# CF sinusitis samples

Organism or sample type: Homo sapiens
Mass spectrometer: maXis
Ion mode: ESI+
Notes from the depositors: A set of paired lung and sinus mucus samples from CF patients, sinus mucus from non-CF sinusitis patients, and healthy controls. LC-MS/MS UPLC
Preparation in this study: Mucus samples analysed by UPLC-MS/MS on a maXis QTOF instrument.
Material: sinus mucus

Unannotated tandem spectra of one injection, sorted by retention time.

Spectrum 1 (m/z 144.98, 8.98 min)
103.96:100 104.70:15 105.95:31 121.97:66 131.96:29 133.96:79

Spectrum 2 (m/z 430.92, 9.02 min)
90.98:43 158.96:100 163.02:38 179.66:4 226.95:50 286.09:33 295.16:7 308.85:32 311.28:38 312.30:31 320.15:25 322.87:33 323.89:25 362.24:41 413.27:32 424.84:12 424.87:9 429.31:23 431.27:42

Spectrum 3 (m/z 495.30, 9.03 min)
104.10:12 123.04:11 158.97:40 161.17:10 220.94:8 221.11:13 222.91:9 223.92:5 226.95:14 234.97:11 251.13:8 323.15:11 357.14:10 381.29:10 382.82:8 412.82:10 477.29:13 488.02:10 492.46:6 493.33:10 493.75:13 495.30:100

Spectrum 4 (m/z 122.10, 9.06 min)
93.06:38 104.06:57 105.07:45 106.03:23 106.06:99 106.16:36 107.07:98 107.19:8 122.10:100

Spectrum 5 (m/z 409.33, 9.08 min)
93.07:33 122.95:47 135.00:48 136.01:63 147.11:100 151.35:5 161.13:45 179.04:48 184.08:36 185.14:34 202.98:61 241.19:43 263.07:11 264.26:36 273.09:50 329.06:5 331.22:36 343.10:33 352.07:28 375.08:46 409.23:55

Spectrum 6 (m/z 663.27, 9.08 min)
200.95:21 226.96:23 272.20:25 320.23:22 335.17:32 336.93:21 411.89:24 465.82:21 488.86:19 565.25:37 566.25:39 567.26:20 570.79:20 621.31:100 622.31:84 623.30:19 643.28:20 643.31:22 660.27:29 661.27:36 663.28:21 663.48:31

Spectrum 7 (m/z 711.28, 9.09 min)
204.09:7 239.08:11 270.98:7 289.21:9 440.90:6 504.34:6 587.39:8 642.85:6 643.30:100 643.55:7 644.29:37 644.39:6 644.48:7 645.30:30 645.34:7 646.32:7 646.67:7 648.64:6 652.94:7 667.30:10 672.81:8 709.41:6

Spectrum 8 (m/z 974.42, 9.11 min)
135.01:52 283.96:36 356.92:27 360.32:41 430.93:29 615.58:41 643.30:100 644.29:56 702.87:35 782.60:26 834.59:28 840.52:34 860.66:28 906.71:39 908.18:59 920.20:28 920.73:39 927.23:29 928.74:36 930.78:33 971.57:48 972.81:39

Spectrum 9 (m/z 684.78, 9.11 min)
150.13:6 242.92:6 270.98:5 300.89:5 345.14:5 345.29:7 348.29:5 349.27:20 350.27:5 361.35:5 501.83:5 643.30:100 644.30:68 645.30:8 647.96:5 663.26:17 663.77:26 664.27:14 665.13:6 665.28:7 681.38:5 683.23:16

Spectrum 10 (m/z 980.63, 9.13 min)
360.33:7 362.92:8 548.82:7 639.45:7 640.83:6 641.43:6 642.21:7 643.30:100 644.30:29 645.30:12 684.77:7 705.43:9 732.81:6 756.56:6 765.97:7 766.22:6 768.73:6 776.72:7 783.58:6 837.09:6 843.23:10 941.61:7

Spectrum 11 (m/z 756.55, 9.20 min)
125.00:4 133.09:6 146.98:4 184.07:100 184.32:5 185.08:6 226.95:15 251.14:5 338.27:4 368.90:4 404.92:5 421.35:4 490.85:6 511.10:4 534.85:5 560.79:6 572.47:4 573.49:11 573.56:5 666.50:6 697.49:11 756.55:20

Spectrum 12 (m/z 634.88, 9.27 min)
135.00:12 150.13:13 150.15:12 158.97:13 160.05:14 200.96:13 226.95:100 227.95:13 277.17:11 279.12:15 294.94:12 295.24:11 323.87:11 357.28:12 362.92:11 364.93:12 494.85:13 498.78:12 532.38:18 579.30:16 610.90:12 617.18:11
